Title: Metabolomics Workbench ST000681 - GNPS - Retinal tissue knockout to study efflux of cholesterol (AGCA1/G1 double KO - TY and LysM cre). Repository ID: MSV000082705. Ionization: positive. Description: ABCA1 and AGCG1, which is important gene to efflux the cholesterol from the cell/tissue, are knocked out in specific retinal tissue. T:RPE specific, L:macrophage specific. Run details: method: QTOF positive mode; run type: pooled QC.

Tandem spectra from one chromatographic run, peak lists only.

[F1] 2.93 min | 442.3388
Large (> 10 %)	175.134	265.253	339.289	357.301	413.266	413.323	425.313	440.275	440.320	442.337

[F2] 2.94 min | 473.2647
Large (> 10 %)	59.062	354.263	413.272	425.316	440.293	440.319	442.327	470.323	470.340	473.267

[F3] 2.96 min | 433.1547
Large (> 10 %)	119.085	149.023	175.131	289.193	307.193	324.200	324.241	324.318	395.271	412.289

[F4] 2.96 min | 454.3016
Large (> 10 %)	101.061	149.023	377.085	395.265	412.299	419.347	433.148	433.224	433.342	454.304

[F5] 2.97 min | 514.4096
Large (> 10 %)	321.042	395.262	412.290	413.261	419.358	433.155	433.357	437.370	454.302	514.406

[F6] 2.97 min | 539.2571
Large (> 10 %)	159.082	171.030	395.260	412.288	433.149	454.299	514.345	514.419	522.421	539.260

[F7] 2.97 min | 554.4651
Large (> 10 %)	355.079	371.097	412.296	433.261	454.304	522.423	537.436	539.297	539.396	554.470

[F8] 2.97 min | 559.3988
Large (> 10 %)	554.261	554.460	559.395
Small (≤ 10 %)	59.062	355.074	371.092	371.110	454.290	537.437	539.272

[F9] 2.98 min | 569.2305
Large (> 10 %)	554.263	554.462	559.385	559.412	559.461	569.223
Small (≤ 10 %)	371.099	454.319	534.469	537.439

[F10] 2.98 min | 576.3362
Large (> 10 %)	531.276	537.443	554.258	559.413	559.461	569.230	569.377
Small (≤ 10 %)	119.084	554.474	569.410

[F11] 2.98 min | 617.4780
Large (> 10 %)	531.284	554.258	559.436	569.234	617.469
Small (≤ 10 %)	554.455	559.482	576.318	576.342	576.474

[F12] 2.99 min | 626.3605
Large (> 10 %)	339.250	617.476	619.491
Small (≤ 10 %)	554.263	619.385

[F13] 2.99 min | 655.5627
Large (> 10 %)	617.477	619.491	655.563
Small (≤ 10 %)	59.062	339.251	554.260	582.242	638.310

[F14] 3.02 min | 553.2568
Large (> 10 %)	263.128	531.277	553.257
Small (≤ 10 %)	119.085	133.064	149.024	301.143	391.281	397.205	411.187

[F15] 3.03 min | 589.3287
Large (> 10 %)	59.062	531.270	553.255	589.328
Small (≤ 10 %)	263.125	391.283	397.200	411.179	419.178	553.421

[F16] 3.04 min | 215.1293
Large (> 10 %)	123.084	131.083	131.963	149.968	154.978	172.985	215.127
Small (≤ 10 %)	59.060

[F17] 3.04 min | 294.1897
Large (> 10 %)	149.023	150.026	151.028	161.096	207.090	281.168
Small (≤ 10 %)	205.091	206.084	215.127	221.116

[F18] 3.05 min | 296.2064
Large (> 10 %)	149.022	205.085	279.162
Small (≤ 10 %)	121.026	150.025	151.027	294.193

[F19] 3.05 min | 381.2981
Large (> 10 %)	102.127	149.022	205.086	279.174	381.298
Small (≤ 10 %)	103.131	277.182	279.155	294.195	309.244

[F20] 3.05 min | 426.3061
Large (> 10 %)	101.060	149.023	150.029	205.087	279.157	279.177	381.232	381.303	409.283	426.300

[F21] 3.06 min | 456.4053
Large (> 10 %)	149.023	205.087	279.157	279.184	381.295	409.275	426.315	444.333	444.388	456.403

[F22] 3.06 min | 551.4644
Large (> 10 %)	279.158	381.232	381.290	381.316	409.280	426.306	444.382	456.322	456.414	533.454

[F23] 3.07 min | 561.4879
Large (> 10 %)	184.072	381.303	426.292	456.406	533.476	551.378	551.405	552.402	552.435	561.495

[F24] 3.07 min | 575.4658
Large (> 10 %)	149.021	184.071	205.088	280.163	456.400	551.412	552.398	561.410	561.489	575.467

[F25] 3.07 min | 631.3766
Large (> 10 %)	59.061	456.402	534.359	552.379	557.462	561.390	561.496	575.472	592.470	631.380

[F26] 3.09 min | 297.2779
Large (> 10 %)	149.023	150.026	206.085	280.169
Small (≤ 10 %)	59.054	121.025	165.096	221.137	238.148	279.161

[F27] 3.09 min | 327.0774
Large (> 10 %)	149.023	150.025	206.091	221.153	238.156	251.004	280.168	297.281	310.230	327.078

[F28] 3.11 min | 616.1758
Large (> 10 %)	299.258	300.263	317.267	318.272	367.283	559.477	562.495	580.508	598.516	616.180

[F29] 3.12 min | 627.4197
Large (> 10 %)	219.175	367.282	557.165	559.474	580.504	615.350	615.455	616.181	616.353	616.459

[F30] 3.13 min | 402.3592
Large (> 10 %)	129.055	174.146	195.121	251.051	347.281	380.258	380.278	380.312	380.359	402.354

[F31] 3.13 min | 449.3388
Large (> 10 %)	59.062	413.263
Small (≤ 10 %)	301.142	367.282	380.254	389.264	402.352	402.370	413.327	413.467

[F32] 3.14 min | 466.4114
Large (> 10 %)	367.282	413.265	449.351
Small (≤ 10 %)	301.142	389.260	402.343	402.364	413.325	449.271	449.386

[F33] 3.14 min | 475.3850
Large (> 10 %)	367.283	402.371	406.239	413.266	449.286	449.334	449.367
Small (≤ 10 %)	402.350	413.323	466.321

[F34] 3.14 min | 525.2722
Large (> 10 %)	367.282	405.229	413.267	419.237	449.373	465.251	475.208	475.268	475.296	475.374

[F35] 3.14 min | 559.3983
Large (> 10 %)	367.279	405.219	413.264	413.313	449.358	465.257	475.301	475.369	525.382	559.396

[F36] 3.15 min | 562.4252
Large (> 10 %)	367.281	413.269	465.250	475.282	475.380	525.376	559.391	559.426	559.475	562.417

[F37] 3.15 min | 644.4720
Large (> 10 %)	219.173	597.402	633.440	633.515	644.468
Small (≤ 10 %)	203.140	562.479	580.377	633.345

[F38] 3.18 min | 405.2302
Large (> 10 %)	149.023	167.033	301.141	341.238	351.305	391.285
Small (≤ 10 %)	279.163	323.222	359.246	405.233

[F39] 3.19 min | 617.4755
Large (> 10 %)	602.358	607.387	617.475
Small (≤ 10 %)	301.141	329.244	337.233	341.236	384.191	602.482	607.498

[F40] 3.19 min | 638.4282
Large (> 10 %)	59.062	165.090	431.389	602.357	607.423	617.472	624.443	638.425
Small (≤ 10 %)	602.488	607.384

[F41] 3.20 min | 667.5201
Large (> 10 %)	341.237	431.389	602.356	607.500	617.476	624.446	638.429	667.521
Small (≤ 10 %)	327.219	607.408

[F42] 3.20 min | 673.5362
Large (> 10 %)	327.221	329.242	341.236	367.283	431.388	607.495	624.451	638.431	667.520	673.537

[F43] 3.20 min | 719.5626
Large (> 10 %)	329.243	667.516	673.534	719.563
Small (≤ 10 %)	367.283	389.264	431.392	607.498	617.478	638.430

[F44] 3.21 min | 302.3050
Large (> 10 %)	59.062	285.293	302.308
Small (≤ 10 %)	123.082	123.121	133.099	163.075	267.199

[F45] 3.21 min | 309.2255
Large (> 10 %)	302.145	302.308	302.319
Small (≤ 10 %)	59.052	175.136	302.219	302.260	302.291	309.230

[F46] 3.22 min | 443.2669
Large (> 10 %)	323.229	329.241	341.237	359.246	383.252	383.327	443.266
Small (≤ 10 %)	302.144	327.222	401.258

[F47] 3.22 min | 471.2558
Large (> 10 %)	329.243	341.237	359.250	383.251	383.330	443.265	471.256
Small (≤ 10 %)	323.227	327.223	443.341

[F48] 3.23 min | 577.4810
Large (> 10 %)	184.073	545.382	552.405	577.479
Small (≤ 10 %)	534.396	540.424	559.477

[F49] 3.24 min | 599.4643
Large (> 10 %)	219.174	220.177	545.380	552.406	577.479	599.465
Small (≤ 10 %)	221.181	534.397	559.475	577.382

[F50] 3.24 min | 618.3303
Large (> 10 %)	219.175	220.178	552.401	599.465	618.333
Small (≤ 10 %)	221.181	545.389	559.475	577.482	599.398

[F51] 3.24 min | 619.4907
Large (> 10 %)	599.466	619.493
Small (≤ 10 %)	337.239	339.251	552.403	577.490	599.407

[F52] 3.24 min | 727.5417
Large (> 10 %)	339.251	618.328	619.336	619.493
Small (≤ 10 %)	599.462	607.499	618.484	667.524

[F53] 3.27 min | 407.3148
Large (> 10 %)	399.206	399.255	399.313	399.342	407.311
Small (≤ 10 %)	129.101	175.013	199.072	299.163	389.336

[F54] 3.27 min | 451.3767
Large (> 10 %)	59.063	399.252	399.315	407.315	451.377
Small (≤ 10 %)	299.156	399.203	399.360	407.184	407.231

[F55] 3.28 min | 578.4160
Large (> 10 %)	184.073	407.316	451.378	560.481	578.421
Small (≤ 10 %)	399.324	450.359	451.298	451.334	560.402

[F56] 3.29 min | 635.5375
Large (> 10 %)	59.062	184.073	451.375	560.478	578.422	578.481	635.532
Small (≤ 10 %)	329.242	407.311	543.458

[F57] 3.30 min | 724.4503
Large (> 10 %)	578.420	635.456	635.532	724.441
Small (≤ 10 %)	88.112	329.244	373.228	451.374	560.475	689.369

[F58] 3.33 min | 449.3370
Large (> 10 %)	59.063	413.269	449.337
Small (≤ 10 %)	301.143	366.258

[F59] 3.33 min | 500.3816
Large (> 10 %)	413.267	449.341	478.394
Small (≤ 10 %)	59.049	301.140	354.244	366.278	483.348

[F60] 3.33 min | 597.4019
Large (> 10 %)	219.175	413.268	449.340	478.391	483.355
Small (≤ 10 %)	301.138	319.225	500.366	562.494	580.494
